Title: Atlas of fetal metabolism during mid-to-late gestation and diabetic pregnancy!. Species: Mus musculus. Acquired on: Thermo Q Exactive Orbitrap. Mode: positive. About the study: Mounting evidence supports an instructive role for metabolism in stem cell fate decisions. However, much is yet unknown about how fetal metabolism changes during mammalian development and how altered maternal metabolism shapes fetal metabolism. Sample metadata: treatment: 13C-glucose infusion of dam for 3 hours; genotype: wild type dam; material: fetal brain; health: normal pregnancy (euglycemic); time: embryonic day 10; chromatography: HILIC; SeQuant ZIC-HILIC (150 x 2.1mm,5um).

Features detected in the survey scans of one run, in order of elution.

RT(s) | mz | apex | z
279 | 258.0942 | 1.9e4 | -
279 | 206.1395 | 1.9e4 | -
279 | 169.1334 | 1.8e4 | -
279 | 350.1911 | 1.8e4 | -
279 | 240.1702 | 1.3e4 | -
279 | 244.0891 | 1.2e4 | -
282 | 132.1070 | 1.1e5 | -
282 | 146.0810 | 9.3e4 | -
282 | 204.1997 | 9.2e4 | -
282 | 132.1060 | 8.9e4 | -
282 | 204.1328 | 8.4e4 | -
282 | 204.1127 | 8.3e4 | 1
282 | 201.1958 | 5.9e4 | -
282 | 241.0789 | 5.3e4 | -
282 | 259.1031 | 5.0e4 | -
282 | 132.1225 | 4.7e4 | -
282 | 205.1207 | 3.6e4 | -
282 | 204.1433 | 2.4e4 | -
282 | 405.1987 | 1.3e4 | -
285 | 118.0683 | 8.4e4 | -
285 | 190.0820 | 8.2e4 | -
285 | 186.1123 | 7.5e4 | 1
285 | 186.1599 | 5.7e4 | -
285 | 167.0913 | 5.1e4 | -
285 | 747.2688 | 4.1e4 | 1
285 | 204.1632 | 2.7e4 | -
285 | 204.2033 | 2.2e4 | -
285 | 395.0857 | 1.5e4 | -
285 | 251.0538 | 1.5e4 | -
285 | 319.1395 | 1.1e4 | -
289 | 118.0782 | 1.5e5 | -
289 | 164.0916 | 9.9e4 | -
289 | 132.0978 | 8.7e4 | -
289 | 204.0468 | 8.3e4 | -
289 | 118.0761 | 7.9e4 | -
289 | 222.1072 | 3.9e4 | -
289 | 319.0538 | 3.7e4 | -
289 | 107.9670 | 2.9e4 | -
289 | 274.1755 | 2.8e4 | -
289 | 514.3110 | 2.6e4 | -
289 | 210.0790 | 2.5e4 | -
289 | 206.0505 | 2.0e4 | -
289 | 277.0943 | 1.7e4 | -
289 | 238.1798 | 1.3e4 | -
289 | 84.0813 | 1.2e4 | -
292 | 127.0613 | 6.3e4 | -
292 | 445.1639 | 4.4e4 | 1
292 | 134.0340 | 4.3e4 | -
292 | 392.1474 | 3.5e4 | -
292 | 132.0801 | 3.5e4 | -
292 | 416.0270 | 2.8e4 | -
292 | 223.0938 | 2.6e4 | -
292 | 394.1881 | 1.7e4 | -
292 | 282.2211 | 1.2e4 | -
295 | 235.1646 | 1.5e5 | -
295 | 676.2079 | 9.8e4 | 1
295 | 150.0515 | 9.3e4 | -
295 | 132.0854 | 6.7e4 | -
295 | 209.0685 | 6.4e4 | -
295 | 150.0633 | 6.3e4 | -
295 | 141.0656 | 4.6e4 | -
295 | 102.0553 | 4.1e4 | -
295 | 132.1200 | 3.5e4 | -
295 | 491.2521 | 3.1e4 | -
295 | 128.0707 | 3.1e4 | -
295 | 150.0322 | 2.9e4 | -
295 | 279.1006 | 2.0e4 | -
295 | 146.1650 | 1.9e4 | -
298 | 176.1391 | 6.8e4 | -
298 | 187.1075 | 6.5e4 | -
298 | 269.0874 | 5.9e4 | -
298 | 155.0448 | 4.2e4 | -
298 | 172.0400 | 4.0e4 | -
298 | 288.1910 | 3.3e4 | -
298 | 291.0690 | 3.3e4 | -
298 | 211.0683 | 2.8e4 | -
298 | 127.0728 | 2.5e4 | -
298 | 333.1680 | 2.2e4 | -
298 | 319.1145 | 2.1e4 | -
298 | 323.1376 | 2.0e4 | -
298 | 434.3334 | 2.0e4 | -
298 | 174.1486 | 1.8e4 | -
298 | 110.0716 | 1.8e4 | -
298 | 220.1540 | 1.1e4 | -
301 | 150.0102 | 1.4e5 | -
301 | 118.0932 | 1.3e5 | -
301 | 150.0522 | 1.1e5 | -
301 | 150.0376 | 1.0e5 | -
301 | 118.0747 | 9.9e4 | -
301 | 150.0767 | 8.5e4 | -
301 | 118.0658 | 8.2e4 | -
301 | 140.0341 | 4.0e4 | -
301 | 194.0220 | 3.3e4 | -
301 | 170.0421 | 2.8e4 | -
301 | 328.2043 | 2.2e4 | -
301 | 320.1630 | 1.8e4 | -
301 | 269.1070 | 1.5e4 | -
301 | 248.1123 | 1.4e4 | -
304 | 154.0720 | 1.2e5 | 1
304 | 227.0786 | 1.2e5 | -
